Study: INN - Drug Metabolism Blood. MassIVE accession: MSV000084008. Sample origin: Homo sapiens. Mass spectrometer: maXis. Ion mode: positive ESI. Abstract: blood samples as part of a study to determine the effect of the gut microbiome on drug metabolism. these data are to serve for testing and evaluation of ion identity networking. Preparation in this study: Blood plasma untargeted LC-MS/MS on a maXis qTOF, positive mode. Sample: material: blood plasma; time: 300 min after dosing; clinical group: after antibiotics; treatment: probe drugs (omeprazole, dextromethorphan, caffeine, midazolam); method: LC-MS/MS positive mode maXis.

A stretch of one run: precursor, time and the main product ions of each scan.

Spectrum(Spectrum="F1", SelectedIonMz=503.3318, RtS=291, data=[(503.338, 999), (501.395, 169), (501.314, 156), (501.286, 82), (500.338, 102), (487.336, 71), (473.355, 76), (464.232, 69), (431.333, 76), (423.205, 85), (422.920, 96), (404.199, 71), (383.043, 87), (368.787, 76), (349.160, 78), (346.218, 80), (337.258, 71), (335.204, 120), (299.106, 78), (289.164, 67), (286.929, 73), (283.186, 182), (281.256, 65), (275.997, 65), (264.246, 102), (251.202, 73), (237.875, 71), (213.166, 93), (212.125, 80), (209.115, 67), (207.080, 85), (204.929, 73), (191.114, 71), (182.127, 65), (155.002, 76), (137.133, 93)])

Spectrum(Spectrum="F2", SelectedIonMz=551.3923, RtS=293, data=[(551.391, 999), (549.376, 164), (548.387, 112), (537.402, 100), (531.080, 87), (525.273, 87), (512.300, 209), (509.266, 125), (508.244, 100), (502.419, 119), (493.297, 103), (490.687, 119), (489.388, 87), (483.109, 87), (470.222, 119), (433.395, 106), (419.271, 90), (396.013, 96), (394.158, 87), (393.044, 96), (389.165, 106), (387.270, 145), (373.304, 96), (359.260, 151), (355.263, 96), (343.220, 109), (303.955, 90), (273.147, 129), (259.208, 112), (183.031, 106), (162.139, 100), (155.111, 116), (113.960, 112), (111.083, 148), (82.945, 106), (80.947, 106)])

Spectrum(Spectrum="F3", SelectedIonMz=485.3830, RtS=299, data=[(483.321, 342), (482.355, 233), (467.363, 429), (466.356, 239), (465.364, 255), (450.370, 288), (449.358, 559), (443.351, 212), (431.355, 662), (423.350, 999), (414.341, 217), (413.340, 364), (403.356, 413), (402.833, 206), (383.295, 233), (365.265, 277), (337.278, 195), (319.265, 630), (313.282, 195), (307.266, 223), (296.226, 201), (291.237, 320), (279.089, 206), (277.222, 250), (263.232, 456), (202.166, 201), (189.165, 206), (175.086, 195), (163.145, 271), (159.085, 195), (143.103, 217), (135.042, 206), (131.085, 233), (125.102, 217), (123.114, 451), (95.085, 228)])

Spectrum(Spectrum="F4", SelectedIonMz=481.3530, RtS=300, data=[(481.354, 999), (479.380, 294), (467.384, 94), (465.367, 121), (453.256, 65), (447.341, 65), (423.343, 72), (421.248, 58), (412.320, 51), (405.353, 61), (401.368, 48), (387.335, 62), (385.340, 55), (354.182, 61), (346.290, 52), (340.253, 102), (339.251, 163), (316.717, 56), (315.273, 65), (315.229, 62), (311.197, 48), (305.258, 49), (301.253, 53), (289.217, 52), (277.221, 101), (262.228, 65), (243.178, 59), (221.137, 65), (217.196, 55), (199.154, 48), (189.166, 52), (189.112, 53), (163.153, 46), (151.116, 62), (135.084, 56), (125.131, 49)])

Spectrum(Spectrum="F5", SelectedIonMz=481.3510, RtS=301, data=[(481.351, 999), (479.341, 331), (465.359, 187), (447.343, 64), (429.340, 53), (423.352, 115), (417.344, 63), (413.351, 53), (405.339, 143), (399.336, 55), (397.349, 61), (369.294, 63), (364.177, 75), (347.265, 60), (339.253, 358), (337.239, 140), (318.726, 72), (313.276, 58), (299.255, 63), (291.241, 96), (287.155, 77), (278.234, 53), (277.965, 64), (277.227, 53), (263.201, 56), (263.162, 55), (247.186, 88), (215.178, 58), (199.149, 55), (194.128, 58), (183.107, 61), (181.028, 55), (152.083, 52), (151.151, 71), (120.946, 55), (96.087, 56)])

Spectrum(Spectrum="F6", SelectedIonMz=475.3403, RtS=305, data=[(475.336, 999), (473.332, 245), (472.309, 134), (461.362, 71), (459.386, 52), (456.381, 52), (455.322, 70), (434.374, 106), (429.378, 50), (399.197, 59), (395.268, 56), (395.073, 56), (361.269, 50), (355.268, 92), (344.146, 56), (333.243, 50), (322.283, 61), (317.166, 49), (297.136, 64), (267.222, 63), (265.198, 56), (251.175, 56), (239.182, 63), (239.049, 68), (223.163, 52), (213.025, 64), (211.154, 78), (207.023, 64), (200.993, 59), (196.950, 57), (195.141, 49), (165.092, 71), (135.130, 54), (111.078, 57), (105.071, 64), (97.099, 54)])

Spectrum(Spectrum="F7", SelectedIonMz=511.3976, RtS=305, data=[(509.381, 999), (509.269, 23), (508.369, 59), (497.368, 43), (494.390, 66), (493.400, 60), (491.373, 45), (476.381, 23), (459.375, 27), (457.381, 41), (437.349, 27), (409.364, 23), (363.255, 26), (349.306, 25), (347.294, 29), (345.274, 56), (343.269, 26), (339.250, 44), (333.241, 43), (321.287, 26), (321.246, 66), (319.302, 42), (307.263, 31), (299.235, 29), (277.212, 30), (249.183, 29), (247.126, 22), (237.995, 29), (207.178, 23), (201.148, 22), (195.135, 26), (193.118, 41), (191.181, 22), (174.144, 25), (153.128, 25), (137.133, 38)])

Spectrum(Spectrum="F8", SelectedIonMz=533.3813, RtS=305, data=[(533.380, 962), (531.370, 999), (531.279, 102), (530.356, 99), (519.396, 68), (517.384, 108), (500.381, 60), (489.401, 65), (489.283, 65), (484.660, 79), (481.365, 79), (465.375, 68), (452.225, 102), (451.238, 103), (449.255, 70), (398.168, 66), (391.292, 60), (385.312, 76), (369.271, 81), (337.241, 87), (325.283, 65), (319.238, 95), (312.251, 91), (287.189, 57), (283.102, 92), (281.250, 66), (273.231, 92), (253.077, 70), (238.185, 57), (229.055, 57), (215.181, 60), (201.159, 65), (193.189, 58), (179.144, 61), (135.079, 71), (121.098, 63)])

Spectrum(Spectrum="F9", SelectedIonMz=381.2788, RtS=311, data=[(381.279, 999), (379.264, 108), (379.151, 53), (373.190, 58), (365.309, 60), (364.319, 55), (361.318, 51), (361.268, 48), (351.690, 113), (345.176, 85), (332.805, 48), (321.168, 51), (320.299, 55), (303.288, 37), (271.183, 85), (260.235, 60), (255.006, 90), (251.089, 58), (237.190, 51), (221.022, 37), (197.080, 71), (191.008, 97), (186.060, 74), (175.995, 53), (141.122, 81), (129.086, 37)])

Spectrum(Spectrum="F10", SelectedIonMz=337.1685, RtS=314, data=[(337.171, 999), (335.158, 263), (281.082, 90), (279.081, 79), (266.078, 82), (243.062, 88), (239.056, 155), (226.050, 151), (225.042, 312), (223.027, 90), (219.069, 92), (219.034, 92), (213.017, 75), (212.032, 128), (211.028, 155), (205.016, 81), (203.003, 81), (202.012, 125), (201.010, 75), (199.028, 186), (199.009, 100), (195.062, 113), (193.038, 81), (191.008, 127), (189.004, 151), (185.012, 251), (184.988, 102), (182.995, 75), (176.984, 98), (172.988, 81), (170.998, 203), (167.037, 79), (165.024, 115), (157.014, 109), (156.091, 75), (152.991, 98)])

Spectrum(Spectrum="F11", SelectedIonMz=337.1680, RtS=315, data=[(337.170, 999), (335.264, 56), (335.148, 120), (281.098, 58), (267.086, 69), (253.069, 62), (241.058, 88), (240.054, 53), (239.054, 75), (226.049, 52), (225.044, 210), (223.042, 48), (221.086, 65), (217.037, 68), (213.042, 52), (213.022, 48), (211.026, 77), (211.001, 58), (209.015, 65), (205.024, 64), (203.022, 145), (201.006, 87), (199.026, 142), (198.994, 49), (189.005, 205), (185.044, 56), (185.012, 123), (184.986, 62), (181.051, 113), (176.983, 56), (174.994, 82), (172.992, 53), (171.035, 58), (170.997, 84), (167.034, 52), (107.064, 60)])

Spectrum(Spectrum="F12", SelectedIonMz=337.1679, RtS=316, data=[(337.167, 999), (335.149, 169), (257.061, 38), (255.069, 51), (241.078, 41), (239.060, 113), (235.099, 63), (227.058, 35), (226.046, 43), (225.046, 71), (215.023, 35), (213.044, 59), (209.011, 42), (203.022, 75), (202.995, 54), (201.007, 40), (193.029, 37), (191.008, 83), (189.006, 209), (187.154, 50), (185.015, 64), (181.057, 86), (179.036, 57), (176.985, 75), (174.990, 74), (171.032, 39), (170.995, 150), (167.017, 90), (165.020, 78), (163.152, 56), (162.977, 46), (154.997, 34), (140.981, 43), (139.154, 57), (128.986, 47), (119.085, 34)])

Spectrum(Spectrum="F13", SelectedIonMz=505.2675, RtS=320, data=[(505.273, 368), (503.409, 720), (503.374, 993), (503.266, 650), (502.397, 336), (502.361, 221), (501.237, 131), (475.392, 179), (470.469, 144), (467.393, 426), (467.310, 234), (429.340, 147), (428.370, 141), (389.313, 144), (387.200, 147), (372.306, 230), (299.114, 269), (284.100, 179), (283.104, 215), (282.110, 141), (281.107, 999), (235.170, 189), (232.217, 135), (229.204, 141), (229.037, 144), (227.051, 237), (225.049, 349), (215.023, 176), (209.084, 173), (199.038, 141), (191.012, 163), (150.144, 131), (149.131, 202), (137.097, 176), (107.083, 135), (95.084, 141)])

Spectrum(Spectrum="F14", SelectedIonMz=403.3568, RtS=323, data=[(403.362, 999), (387.306, 88), (387.155, 108), (387.124, 60), (385.332, 99), (384.336, 78), (383.300, 44), (376.357, 88), (361.117, 53), (337.167, 46), (323.075, 85), (322.138, 42), (305.255, 74), (301.258, 55), (294.249, 90), (293.152, 58), (280.244, 46), (278.088, 39), (251.202, 62), (237.189, 60), (231.215, 60), (203.178, 74), (193.027, 92), (191.142, 76), (184.888, 44), (163.151, 62), (157.103, 81), (151.151, 72), (150.137, 51), (137.135, 106), (125.097, 72), (123.116, 168), (97.100, 74), (95.085, 95)])

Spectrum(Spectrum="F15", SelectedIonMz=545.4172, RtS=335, data=[(545.419, 579), (543.463, 39), (543.405, 999), (543.315, 39), (542.392, 117), (541.382, 36), (529.427, 81), (527.405, 38), (507.290, 100), (506.431, 63), (505.285, 54), (501.430, 31), (474.428, 32), (459.271, 31), (453.400, 46), (428.777, 41), (409.310, 34), (407.332, 31), (381.153, 28), (332.131, 29), (308.363, 29), (300.263, 72), (282.251, 61), (281.251, 57), (246.240, 28), (235.168, 33), (210.197, 31), (186.157, 29), (183.136, 34), (161.129, 30), (156.144, 31), (143.075, 35), (141.125, 39), (133.102, 42), (109.103, 33), (101.058, 29)])

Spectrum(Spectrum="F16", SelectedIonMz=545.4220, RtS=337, data=[(545.418, 503), (543.403, 999), (542.419, 71), (542.394, 70), (530.370, 36), (529.423, 132), (529.201, 42), (528.383, 40), (524.457, 41), (511.201, 35), (508.311, 43), (507.290, 43), (506.443, 46), (505.284, 46), (504.405, 33), (493.386, 33), (483.406, 36), (455.252, 35), (431.353, 44), (422.847, 35), (371.330, 56), (300.266, 35), (283.239, 33), (277.220, 37), (268.880, 35), (237.186, 60), (231.143, 41), (226.205, 49), (198.088, 45), (191.181, 42), (175.112, 41), (171.106, 32), (129.072, 35), (129.053, 50), (97.103, 47), (80.949, 39)])

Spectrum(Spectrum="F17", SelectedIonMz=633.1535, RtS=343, data=[(633.149, 999), (631.462, 347), (631.407, 61), (630.569, 53), (630.488, 53), (630.426, 61), (630.238, 91), (617.479, 42), (617.389, 48), (612.261, 45), (610.690, 65), (603.623, 51), (587.503, 41), (496.342, 42), (429.091, 39), (373.091, 66), (371.112, 85), (357.076, 153), (356.072, 88), (353.206, 59), (353.157, 82), (343.107, 57), (341.200, 46), (336.228, 58), (335.229, 54), (335.146, 69), (332.110, 60), (324.106, 44), (315.146, 47), (299.078, 60), (225.062, 78), (223.073, 39), (209.027, 41), (189.130, 42), (189.070, 39), (165.023, 79)])

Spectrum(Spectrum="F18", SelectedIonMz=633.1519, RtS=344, data=[(633.153, 999), (631.458, 166), (631.413, 145), (631.362, 51), (630.438, 66), (630.254, 53), (615.468, 85), (577.501, 42), (553.336, 71), (488.296, 46), (475.345, 43), (461.154, 42), (460.287, 40), (431.096, 45), (373.110, 81), (357.072, 144), (355.077, 62), (353.224, 69), (343.102, 63), (337.190, 40), (337.160, 83), (332.160, 57), (331.098, 66), (307.190, 42), (299.256, 63), (299.132, 42), (282.053, 63), (254.057, 45), (235.131, 45), (225.061, 45), (223.065, 91), (219.041, 40), (209.084, 55), (201.007, 56), (172.966, 40), (149.136, 44)])

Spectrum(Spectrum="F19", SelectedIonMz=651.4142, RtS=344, data=[(651.411, 999), (649.444, 118), (649.403, 129), (648.566, 54), (648.415, 111), (633.397, 68), (535.270, 60), (417.208, 55), (414.771, 64), (393.197, 91), (392.200, 57), (391.202, 95), (382.877, 58), (374.191, 77), (373.184, 205), (371.167, 185), (333.140, 55), (328.120, 55), (326.921, 89), (299.143, 101), (281.115, 79), (277.139, 68), (277.063, 84), (273.061, 54), (267.097, 68), (260.102, 53), (255.092, 65), (253.111, 58), (249.111, 57), (244.127, 54), (219.182, 53), (205.016, 57), (197.016, 77), (185.006, 84), (176.991, 55), (171.004, 64)])

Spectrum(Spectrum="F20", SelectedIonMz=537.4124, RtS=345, data=[(537.412, 999), (535.476, 23), (535.401, 76), (535.321, 30), (534.444, 30), (523.444, 18), (521.423, 28), (499.457, 20), (487.415, 26), (477.432, 18), (419.385, 25), (417.366, 20), (355.299, 16), (343.221, 39), (340.259, 20), (339.251, 191), (321.235, 41), (319.230, 24), (317.214, 16), (307.266, 16), (284.301, 28), (282.248, 16), (281.251, 17), (277.218, 34), (261.149, 47), (259.126, 20), (245.146, 21), (241.181, 18), (234.194, 17), (231.212, 23), (223.170, 29), (221.218, 19), (205.137, 23), (161.134, 22), (155.111, 20), (83.084, 19)])

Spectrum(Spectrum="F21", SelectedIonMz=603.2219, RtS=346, data=[(603.228, 390), (601.485, 108), (601.371, 50), (601.192, 44), (600.460, 216), (600.253, 52), (599.460, 48), (583.260, 118), (561.433, 46), (561.239, 100), (560.241, 84), (559.228, 151), (381.111, 43), (378.111, 55), (353.117, 87), (336.105, 89), (335.104, 163), (331.193, 43), (321.123, 446), (320.104, 82), (317.091, 141), (310.121, 83), (309.122, 999), (307.110, 75), (300.143, 65), (299.139, 177), (297.124, 73), (295.108, 61), (292.119, 121), (291.113, 326), (277.137, 44), (276.116, 77), (275.112, 102), (264.126, 53), (263.115, 124), (255.114, 111)])

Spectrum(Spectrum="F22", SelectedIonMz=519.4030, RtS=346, data=[(519.404, 679), (517.387, 254), (505.423, 90), (503.406, 49), (501.388, 34), (487.418, 24), (485.403, 28), (469.406, 22), (459.424, 21), (391.287, 22), (388.331, 20), (379.270, 22), (377.269, 141), (321.237, 45), (304.229, 21), (303.236, 151), (303.192, 25), (291.228, 21), (274.958, 23), (257.174, 40), (245.149, 30), (240.164, 80), (239.162, 999), (238.199, 20), (237.145, 86), (209.073, 20), (195.142, 21), (193.163, 21), (157.123, 20), (141.093, 20), (135.117, 32)])

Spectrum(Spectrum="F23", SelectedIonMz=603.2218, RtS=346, data=[(603.230, 458), (601.496, 304), (601.465, 276), (601.401, 133), (601.203, 120), (600.468, 317), (583.263, 124), (560.241, 94), (559.234, 165), (551.432, 94), (549.954, 75), (466.222, 77), (391.223, 77), (381.102, 100), (355.122, 98), (353.105, 137), (340.236, 81), (337.165, 109), (336.110, 77), (335.100, 122), (321.123, 338), (319.113, 85), (310.128, 270), (309.121, 999), (308.113, 100), (305.172, 94), (300.145, 133), (298.125, 88), (297.127, 161), (291.114, 668), (277.132, 79), (275.111, 88), (241.136, 75), (237.097, 83), (207.174, 79), (172.132, 86)])

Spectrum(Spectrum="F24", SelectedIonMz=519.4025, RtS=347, data=[(519.404, 999), (517.387, 124), (505.440, 18), (503.400, 32), (487.426, 23), (469.406, 28), (391.357, 19), (378.275, 26), (377.272, 28), (321.237, 35), (305.246, 17), (304.232, 27), (303.231, 147), (301.220, 17), (295.212, 17), (257.172, 26), (240.167, 143), (239.163, 806), (237.147, 36)])

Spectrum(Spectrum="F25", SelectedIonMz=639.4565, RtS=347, data=[(639.457, 999), (637.443, 200), (637.384, 31), (637.160, 59), (636.498, 84), (636.456, 57), (636.354, 37), (621.790, 43), (621.458, 36), (619.427, 35), (618.531, 34), (538.151, 34), (447.341, 57), (446.100, 38), (431.374, 46), (425.133, 54), (389.284, 39), (368.132, 36), (361.231, 145), (360.221, 127), (359.218, 340), (357.207, 48), (353.273, 31), (345.026, 31), (343.221, 70), (339.196, 31), (337.172, 39), (337.120, 43), (334.140, 33), (323.099, 143), (306.843, 32), (306.099, 71), (299.135, 36), (241.028, 34), (140.065, 33), (118.086, 38)])

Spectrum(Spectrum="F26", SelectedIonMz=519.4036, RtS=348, data=[(519.405, 999), (517.390, 138), (505.421, 50), (503.405, 30), (469.405, 36), (378.273, 22), (377.271, 41), (304.232, 44), (303.232, 247), (247.173, 30), (245.228, 21), (241.166, 22), (240.165, 117), (239.164, 939), (238.148, 21), (237.187, 24), (237.149, 47)])

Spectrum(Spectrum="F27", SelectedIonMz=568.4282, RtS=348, data=[(568.430, 999), (566.617, 155), (566.458, 136), (566.419, 386), (565.382, 134), (551.468, 209), (533.460, 293), (515.450, 126), (497.423, 121), (477.359, 211), (476.363, 348), (365.115, 124), (361.263, 121), (320.238, 129), (299.258, 399), (283.202, 139), (281.244, 216), (253.133, 160), (224.155, 165), (223.153, 190), (213.169, 173), (211.158, 121), (201.125, 149), (199.153, 160), (197.140, 149), (191.142, 190), (185.132, 245), (171.119, 193), (159.127, 216), (155.084, 131), (148.120, 178), (133.101, 255), (132.090, 193), (119.087, 582), (97.066, 134), (96.055, 124)])

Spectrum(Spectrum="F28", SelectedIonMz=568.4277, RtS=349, data=[(568.430, 999), (566.569, 70), (566.413, 212), (565.461, 125), (551.467, 77), (476.367, 159), (428.309, 77), (338.262, 397), (336.252, 87), (323.236, 82), (310.305, 76), (299.300, 148), (297.220, 67), (284.216, 77), (282.276, 84), (281.248, 106), (279.236, 63), (263.238, 83), (251.178, 91), (224.157, 69), (216.150, 63), (211.150, 102), (209.136, 144), (200.155, 62), (187.149, 101), (185.132, 98), (183.117, 134), (175.148, 216), (171.119, 124), (159.119, 100), (157.102, 72), (146.108, 71), (145.100, 142), (131.087, 65), (119.086, 99), (105.071, 72)])

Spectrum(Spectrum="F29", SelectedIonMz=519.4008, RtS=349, data=[(519.402, 999), (517.452, 41), (517.388, 233), (505.426, 202), (504.415, 64), (503.411, 171), (487.427, 87), (485.457, 33), (485.409, 40), (482.048, 33), (469.406, 36), (467.385, 70), (460.324, 35), (403.353, 36), (378.283, 50), (358.942, 35), (357.320, 56), (345.284, 32), (342.237, 37), (339.185, 37), (303.232, 269), (293.208, 60), (274.193, 36), (241.172, 40), (240.169, 40), (239.163, 829), (223.170, 53), (221.205, 34), (215.146, 44), (197.137, 35), (177.174, 48), (151.112, 65), (139.154, 36), (131.086, 57), (121.103, 60), (115.039, 34)])

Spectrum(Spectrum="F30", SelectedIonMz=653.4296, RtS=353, data=[(653.424, 999), (651.517, 103), (651.412, 542), (650.416, 181), (650.279, 107), (636.424, 119), (635.557, 85), (621.467, 101), (620.444, 93), (609.401, 91), (566.895, 75), (533.059, 99), (511.388, 75), (511.291, 97), (478.309, 75), (439.359, 81), (395.196, 89), (393.195, 619), (392.205, 602), (391.204, 961), (391.137, 105), (389.188, 157), (375.172, 129), (374.192, 101), (373.188, 332), (371.177, 413), (353.165, 99), (351.183, 89), (335.149, 121), (263.252, 79), (239.049, 113), (187.019, 139), (177.170, 77), (172.002, 81), (171.007, 87), (168.979, 75)])

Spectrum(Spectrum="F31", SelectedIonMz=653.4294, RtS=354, data=[(653.426, 476), (651.412, 318), (650.458, 61), (635.405, 42), (621.459, 54), (620.451, 55), (619.430, 48), (616.453, 41), (513.663, 48), (407.989, 39), (395.188, 50), (394.206, 48), (393.200, 366), (392.202, 235), (391.201, 999), (390.214, 76), (389.184, 102), (388.210, 46), (375.177, 43), (374.322, 43), (374.200, 57), (373.187, 456), (372.187, 87), (371.173, 239), (369.159, 37), (353.160, 45), (299.258, 74), (281.251, 82), (199.014, 37), (194.054, 37), (185.047, 42), (185.014, 62), (173.008, 50), (170.994, 53), (127.056, 36), (99.041, 46)])

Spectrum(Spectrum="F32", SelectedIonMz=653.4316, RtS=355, data=[(653.424, 531), (651.538, 52), (651.411, 233), (635.408, 43), (634.393, 60), (631.422, 41), (620.436, 43), (618.410, 36), (394.206, 69), (393.196, 559), (392.201, 233), (391.199, 999), (389.182, 131), (375.191, 140), (374.206, 38), (374.171, 34), (373.188, 466), (372.171, 59), (371.175, 148), (365.189, 35), (357.174, 60), (347.291, 33), (341.292, 44), (339.160, 36), (303.105, 49), (281.249, 96), (233.080, 37), (213.044, 60), (201.043, 62), (189.010, 44), (187.009, 43), (186.015, 34), (185.044, 33), (173.009, 47), (169.051, 43), (156.983, 45)])

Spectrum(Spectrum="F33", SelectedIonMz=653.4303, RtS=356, data=[(653.426, 557), (651.392, 62), (635.410, 27), (627.444, 30), (593.357, 37), (591.407, 42), (414.223, 54), (412.198, 32), (395.199, 47), (394.201, 61), (393.197, 341), (392.203, 232), (391.200, 999), (390.187, 39), (389.183, 107), (388.201, 57), (375.181, 121), (374.198, 70), (373.190, 279), (372.172, 42), (371.177, 124), (353.142, 32), (317.208, 30), (305.692, 25), (301.087, 35), (299.258, 30), (285.113, 29), (279.233, 28), (270.983, 35), (231.064, 27), (229.038, 27), (185.014, 45), (158.980, 26), (157.123, 26), (123.120, 27), (119.081, 27)])

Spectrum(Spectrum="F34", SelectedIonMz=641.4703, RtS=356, data=[(641.468, 999), (639.457, 181), (639.393, 46), (639.309, 42), (638.508, 49), (638.453, 111), (605.451, 43), (596.389, 44), (574.247, 36), (561.348, 38), (545.886, 36), (521.362, 39), (511.065, 39), (475.373, 69), (460.340, 37), (426.149, 41), (391.196, 38), (379.190, 38), (368.836, 39), (364.166, 65), (362.232, 143), (361.235, 713), (359.215, 97), (355.016, 43), (343.228, 65), (325.211, 55), (317.271, 46), (286.818, 38), (274.939, 51), (257.234, 37), (256.072, 36), (244.848, 39), (211.099, 43), (208.018, 37), (166.093, 34), (151.116, 75)])

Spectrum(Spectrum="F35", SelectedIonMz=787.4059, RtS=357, data=[(785.582, 39), (784.262, 24), (766.314, 24), (765.999, 23), (720.320, 24), (712.366, 29), (697.386, 23), (669.260, 24), (642.409, 28), (641.468, 24), (624.059, 24), (622.508, 34), (621.497, 115), (620.492, 469), (619.492, 824), (619.409, 25), (618.491, 39), (618.463, 37), (617.481, 212), (616.450, 61), (615.439, 46), (599.448, 23), (483.390, 21), (472.159, 24), (469.383, 24), (409.809, 31), (359.035, 22), (339.251, 144), (325.211, 28), (285.055, 39), (284.823, 32), (185.079, 108), (184.073, 999), (184.020, 28), (166.059, 42), (124.119, 26)])

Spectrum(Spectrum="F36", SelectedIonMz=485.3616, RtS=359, data=[(485.357, 999), (483.336, 99), (469.402, 52), (468.829, 71), (465.365, 92), (457.093, 63), (448.412, 58), (446.420, 55), (413.416, 94), (383.373, 58), (378.271, 71), (326.294, 58), (289.138, 73), (261.108, 73), (211.093, 78), (197.082, 89)])

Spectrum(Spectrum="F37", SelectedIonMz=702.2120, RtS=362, data=[(700.621, 145), (683.496, 133), (665.453, 124), (663.465, 325), (663.359, 133), (641.476, 230), (633.479, 115), (458.371, 112), (447.112, 130), (446.120, 284), (445.120, 623), (431.086, 121), (429.094, 130), (373.092, 210), (372.111, 443), (371.102, 999), (359.033, 396), (358.076, 284), (357.081, 163), (356.073, 396), (355.067, 872), (341.156, 112), (299.062, 420), (298.080, 269), (297.081, 313), (285.012, 239), (283.052, 145), (281.054, 390), (269.003, 115), (267.003, 192), (224.068, 254), (223.066, 609), (184.073, 189), (167.057, 216), (149.046, 154), (133.983, 136)])

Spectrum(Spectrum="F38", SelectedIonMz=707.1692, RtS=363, data=[(707.171, 999), (705.477, 48), (704.182, 38), (703.542, 37), (663.456, 69), (642.854, 28), (624.853, 31), (541.379, 30), (496.195, 28), (462.976, 34), (447.132, 66), (431.086, 41), (430.084, 39), (429.095, 31), (375.097, 40), (374.120, 30), (373.104, 92), (372.102, 70), (371.097, 70), (361.029, 39), (357.072, 59), (356.069, 57), (355.078, 80), (347.971, 32), (341.016, 30), (315.135, 27), (301.054, 33), (299.078, 43), (297.137, 28), (291.199, 30), (225.070, 65), (223.069, 30), (201.173, 32), (185.078, 29), (184.070, 51), (130.061, 28)])

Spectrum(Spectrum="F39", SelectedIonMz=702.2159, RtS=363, data=[(699.357, 197), (698.987, 112), (698.458, 137), (664.462, 224), (663.457, 285), (644.442, 134), (540.161, 107), (533.409, 123), (469.357, 115), (446.123, 145), (445.126, 364), (431.083, 175), (429.082, 224), (394.113, 112), (373.120, 107), (372.096, 126), (371.102, 840), (357.060, 249), (356.071, 104), (355.068, 999), (341.010, 126), (302.073, 101), (299.060, 372), (298.084, 181), (297.085, 227), (294.942, 134), (281.053, 181), (272.975, 107), (267.933, 101), (239.105, 110), (225.056, 244), (224.059, 197), (223.066, 416), (207.033, 230), (184.075, 329), (149.045, 115)])

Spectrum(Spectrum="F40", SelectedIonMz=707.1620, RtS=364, data=[(707.168, 999), (704.573, 45), (663.458, 86), (648.472, 49), (644.264, 47), (642.477, 89), (625.277, 47), (621.442, 51), (599.921, 54), (579.460, 73), (565.433, 51), (543.404, 65), (495.271, 57), (431.087, 65), (429.081, 62), (393.157, 77), (375.264, 52), (373.113, 138), (371.356, 62), (371.107, 129), (369.794, 49), (358.046, 51), (357.079, 67), (341.012, 44), (322.154, 70), (301.064, 49), (297.084, 64), (293.173, 55), (243.059, 52), (239.096, 44), (224.062, 47), (223.067, 121), (207.133, 58), (184.075, 108), (116.118, 64), (81.031, 45)])
